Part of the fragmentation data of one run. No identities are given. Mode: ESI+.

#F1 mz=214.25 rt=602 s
very strong	138.0293
strong	157.9436
medium	178.0720
weak	172.0985; 140.9716; 171.0444; 129.0500; 118.9023; 185.9680; 105.0374; 107.0877; 96.0040; 161.0891; 135.1163

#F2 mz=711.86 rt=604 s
very strong	693.3134; 694.4297
strong	638.5681; 679.2404; 680.2866
medium	632.4528; 621.6470; 645.4533; 631.5603; 639.3645; 630.8481; 629.9994; 653.6903; 597.4545

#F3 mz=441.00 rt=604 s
very strong	325.9856; 422.2592; 431.8672
strong	423.2064; 229.1325; 326.8931; 431.0602; 309.9715; 328.3322
medium	375.0595; 276.0247; 281.1899; 418.9215; 396.6548

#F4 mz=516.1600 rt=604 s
very strong	498.2090; 506.7193
strong	385.1411; 507.3484; 213.1249; 497.2543; 384.1617; 402.2778; 472.1494
medium	441.3249; 500.0904; 499.1197; 457.3330; 502.1031

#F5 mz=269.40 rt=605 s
very strong	252.1243
medium	251.0206; 237.1300; 241.1729; 148.0125; 195.0953; 260.8246; 232.9754; 231.9657; 226.9318; 253.2185; 212.8599; 226.0047; 154.0857

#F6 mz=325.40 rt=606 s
very strong	307.0928; 198.0831
strong	316.2907; 293.2779; 148.0096; 212.0888; 128.9782; 308.2940; 261.2223; 297.1748; 309.2001; 279.3154
medium	302.1039; 289.1922

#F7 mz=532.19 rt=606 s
very strong	400.9839; 383.1096
strong	514.1665
medium	346.1344; 288.2278; 373.0749; 270.1451; 215.0043; 523.5375; 496.0267; 485.9329
weak	478.1487; 187.0529; 355.0047

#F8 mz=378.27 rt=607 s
very strong	247.1319; 265.0734
strong	212.9614; 369.6568
medium	154.0068; 359.9327; 219.1165; 185.0461; 366.4197; 342.3168; 347.2784; 317.1512; 360.7187; 324.2172

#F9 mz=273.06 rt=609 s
very strong	216.1972; 224.1624; 222.7933
strong	213.1898; 241.2007; 217.2497; 256.8877; 158.9993; 211.0863; 245.1714; 203.1726
medium	155.1310; 227.0978; 267.1994

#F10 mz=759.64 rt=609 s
very strong	741.2532; 742.3453
strong	628.2144; 715.0931; 728.4769; 737.2903; 626.9741; 679.1512; 610.1245
medium	750.6896; 644.4271; 727.2167; 748.8362; 723.4441

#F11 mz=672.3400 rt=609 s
very strong	653.8954
strong	662.9670; 654.5194; 640.4374; 539.8519; 541.1227; 610.6357; 606.0728; 628.2947; 655.1337; 644.9330; 607.5223; 600.1604
medium	614.3361

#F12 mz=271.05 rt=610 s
very strong	225.1493; 253.0759; 158.1649; 248.1142; 213.1458; 112.1145
strong	173.9895; 260.8606; 243.2891; 254.2185; 256.0146; 239.0611; 234.9413; 263.2679

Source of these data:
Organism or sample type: Okeania plumata
MS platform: LTQ Advantage Max spectrometer
Method: LTQ Advantage Max
Material: cyanobacteria
Study: Cyanobacteria, Okeania plumata
Repository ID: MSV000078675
